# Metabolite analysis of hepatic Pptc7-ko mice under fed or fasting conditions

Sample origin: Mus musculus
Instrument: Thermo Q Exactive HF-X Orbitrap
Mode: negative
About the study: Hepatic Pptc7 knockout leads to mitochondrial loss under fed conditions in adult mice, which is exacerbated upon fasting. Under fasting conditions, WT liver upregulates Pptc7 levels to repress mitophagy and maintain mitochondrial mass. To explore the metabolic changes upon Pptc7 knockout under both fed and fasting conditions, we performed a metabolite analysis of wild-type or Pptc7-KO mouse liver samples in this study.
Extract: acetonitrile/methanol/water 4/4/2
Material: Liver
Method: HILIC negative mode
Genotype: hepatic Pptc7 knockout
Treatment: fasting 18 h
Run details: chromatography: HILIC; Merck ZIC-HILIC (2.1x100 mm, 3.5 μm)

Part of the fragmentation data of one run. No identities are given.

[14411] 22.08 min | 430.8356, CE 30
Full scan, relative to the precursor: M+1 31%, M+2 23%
**s (25-100%)** 412.8252

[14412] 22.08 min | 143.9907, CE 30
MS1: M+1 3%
**m (5-25%)** 53.0444; 62.0902; 77.1068; 95.0064; 108.9279; 115.9088
**s (25-100%)** 61.9873

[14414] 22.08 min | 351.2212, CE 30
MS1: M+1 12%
**m (5-25%)** 116.9277; 292.8919; 314.8738; 332.8446
**s (25-100%)** 255.2332; 274.8813

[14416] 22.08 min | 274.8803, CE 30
**w (0-5%)** 232.9247
**s (25-100%)** 274.8811

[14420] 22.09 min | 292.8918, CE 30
**m (5-25%)** 232.9247; 292.8919
**s (25-100%)** 274.8813

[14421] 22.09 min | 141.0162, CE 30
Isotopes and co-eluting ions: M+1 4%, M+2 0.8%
**m (5-25%)** 50.4257; 52.6280; 52.8874; 56.3800; 70.5441; 75.7473; 77.5141; 94.2172; 102.2904; 111.6477; 120.9451; 126.6294; 141.0201
**s (25-100%)** 59.0128

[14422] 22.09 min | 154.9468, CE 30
**w (0-5%)** 136.9361
**s (25-100%)** 59.0129; 154.9468

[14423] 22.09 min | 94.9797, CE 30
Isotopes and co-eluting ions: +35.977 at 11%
**s (25-100%)** 76.9691; 94.9798

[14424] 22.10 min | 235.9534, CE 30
**m (5-25%)** 217.9095
**s (25-100%)** 61.9873

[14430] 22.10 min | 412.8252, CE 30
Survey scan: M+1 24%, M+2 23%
**s (25-100%)** 412.8255

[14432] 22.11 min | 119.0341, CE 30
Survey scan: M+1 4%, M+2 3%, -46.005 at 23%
**s (25-100%)** 59.0128; 61.9873; 101.9231; 102.8778; 119.0319

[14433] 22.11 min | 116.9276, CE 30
**w (0-5%)** 73.0285
**m (5-25%)** 99.9249
**s (25-100%)** 116.9277

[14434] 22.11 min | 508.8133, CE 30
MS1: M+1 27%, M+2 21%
**w (0-5%)** 226.8196; 412.8247
**s (25-100%)** 490.8025; 508.8131

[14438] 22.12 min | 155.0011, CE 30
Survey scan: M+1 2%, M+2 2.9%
**w (0-5%)** 136.9360
**s (25-100%)** 59.0128

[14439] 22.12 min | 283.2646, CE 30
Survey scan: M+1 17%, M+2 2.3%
**w (0-5%)** 282.9554; 283.1110
**s (25-100%)** 283.2645

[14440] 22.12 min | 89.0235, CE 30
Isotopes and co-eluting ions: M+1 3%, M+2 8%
**w (0-5%)** 51.0746; 64.0258; 71.0129; 74.0994; 87.0079
**s (25-100%)** 89.0235

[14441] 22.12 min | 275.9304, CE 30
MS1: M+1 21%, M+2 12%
**w (0-5%)** 214.9140
**s (25-100%)** 232.9247

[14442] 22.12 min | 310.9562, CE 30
**s (25-100%)** 274.8813; 292.8919

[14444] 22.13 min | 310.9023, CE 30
**s (25-100%)** 274.8812; 292.8918

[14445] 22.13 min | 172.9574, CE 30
**m (5-25%)** 172.9574
**s (25-100%)** 154.9467

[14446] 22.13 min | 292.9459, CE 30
**m (5-25%)** 232.9247
**s (25-100%)** 274.8813

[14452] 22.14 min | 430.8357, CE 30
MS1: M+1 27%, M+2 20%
**s (25-100%)** 412.8253

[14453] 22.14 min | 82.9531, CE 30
**w (0-5%)** 66.9582
**s (25-100%)** 82.9532

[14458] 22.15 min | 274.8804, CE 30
**w (0-5%)** 232.9243
**s (25-100%)** 274.8811

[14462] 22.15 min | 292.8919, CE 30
**m (5-25%)** 232.9245; 292.8916
**s (25-100%)** 274.8811

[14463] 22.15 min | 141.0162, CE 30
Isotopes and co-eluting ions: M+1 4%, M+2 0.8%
**m (5-25%)** 63.9184; 65.0723; 96.0388; 107.0097; 121.1096
**s (25-100%)** 59.0128; 141.0201

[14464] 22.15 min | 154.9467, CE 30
**w (0-5%)** 136.9360
**s (25-100%)** 59.0128; 154.9467

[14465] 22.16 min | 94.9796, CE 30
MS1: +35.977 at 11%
**s (25-100%)** 76.9690; 94.9797

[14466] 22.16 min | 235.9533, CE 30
**s (25-100%)** 61.9873; 217.9095

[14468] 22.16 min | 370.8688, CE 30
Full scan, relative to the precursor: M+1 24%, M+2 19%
**s (25-100%)** 352.8584; 370.8689

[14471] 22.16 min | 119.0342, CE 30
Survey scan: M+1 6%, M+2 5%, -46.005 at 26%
**s (25-100%)** 83.0016

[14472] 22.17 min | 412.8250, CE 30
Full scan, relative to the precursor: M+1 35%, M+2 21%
**s (25-100%)** 412.8254

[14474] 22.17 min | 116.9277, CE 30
**w (0-5%)** 73.0285
**m (5-25%)** 99.9249
**s (25-100%)** 116.9277

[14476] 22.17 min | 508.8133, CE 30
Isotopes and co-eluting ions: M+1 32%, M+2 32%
**w (0-5%)** 226.8252
**m (5-25%)** 412.8242
**s (25-100%)** 490.8027; 508.8134

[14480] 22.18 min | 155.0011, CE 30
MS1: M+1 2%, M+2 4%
**w (0-5%)** 136.9360
**s (25-100%)** 59.0128

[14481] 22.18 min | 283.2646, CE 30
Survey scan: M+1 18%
**w (0-5%)** 282.9556; 283.1105
**s (25-100%)** 283.2644

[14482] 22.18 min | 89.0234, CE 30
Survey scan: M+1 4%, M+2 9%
**w (0-5%)** 57.8040; 71.0128; 87.0078
**s (25-100%)** 89.0235

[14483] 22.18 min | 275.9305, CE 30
**w (0-5%)** 214.9139
**s (25-100%)** 232.9247

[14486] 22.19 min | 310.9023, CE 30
**s (25-100%)** 274.8811; 292.8916

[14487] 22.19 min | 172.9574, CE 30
**m (5-25%)** 172.9573
**s (25-100%)** 154.9467

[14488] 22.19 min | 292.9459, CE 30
**m (5-25%)** 232.9246
**s (25-100%)** 274.8811

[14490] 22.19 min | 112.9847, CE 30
**m (5-25%)** 112.9847
**s (25-100%)** 68.9947

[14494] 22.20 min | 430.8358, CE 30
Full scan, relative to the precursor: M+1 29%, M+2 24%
**s (25-100%)** 412.8254

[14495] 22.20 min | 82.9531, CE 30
**w (0-5%)** 66.9582
**s (25-100%)** 82.9532

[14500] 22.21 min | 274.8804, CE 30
**w (0-5%)** 232.9243
**s (25-100%)** 274.8813

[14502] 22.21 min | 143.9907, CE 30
**m (5-25%)** 53.9432; 72.9207
**s (25-100%)** 61.9873

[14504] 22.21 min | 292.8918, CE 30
**m (5-25%)** 232.9245
**s (25-100%)** 274.8811; 292.8916

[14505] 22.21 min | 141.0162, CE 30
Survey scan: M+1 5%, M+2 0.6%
**m (5-25%)** 50.0742; 61.0867; 67.0252; 93.9537; 103.9824; 112.8924; 141.0202
**s (25-100%)** 59.0128

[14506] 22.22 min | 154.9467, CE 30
**w (0-5%)** 136.9360
**s (25-100%)** 59.0128; 154.9467

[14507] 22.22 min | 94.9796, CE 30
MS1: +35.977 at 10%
**s (25-100%)** 76.9690; 94.9797

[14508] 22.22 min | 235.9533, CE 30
**s (25-100%)** 61.9873; 217.9095

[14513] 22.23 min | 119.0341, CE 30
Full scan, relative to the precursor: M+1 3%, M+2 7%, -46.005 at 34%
**s (25-100%)** 59.0128; 61.9873; 67.9142; 78.0478; 85.8965; 91.0141

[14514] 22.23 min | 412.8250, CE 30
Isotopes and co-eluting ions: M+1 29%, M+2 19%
**w (0-5%)** 412.2759
**s (25-100%)** 412.8254

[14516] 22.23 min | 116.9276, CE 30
**w (0-5%)** 73.0285
**m (5-25%)** 99.9249
**s (25-100%)** 116.9277

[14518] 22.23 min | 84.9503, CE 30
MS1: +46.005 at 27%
**w (0-5%)** 68.9553
**s (25-100%)** 84.9502

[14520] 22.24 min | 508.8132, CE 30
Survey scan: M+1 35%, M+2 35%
**w (0-5%)** 227.1522; 412.8252
**s (25-100%)** 490.8026; 508.8132

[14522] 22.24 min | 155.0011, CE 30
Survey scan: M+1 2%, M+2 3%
**s (25-100%)** 59.0128

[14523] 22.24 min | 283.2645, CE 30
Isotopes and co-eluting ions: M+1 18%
**w (0-5%)** 282.9551; 283.1118
**s (25-100%)** 283.2645

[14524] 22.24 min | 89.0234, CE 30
**w (0-5%)** 71.0129; 73.7103; 86.5084
**s (25-100%)** 89.0235

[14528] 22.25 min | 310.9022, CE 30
**s (25-100%)** 274.8814; 292.8919
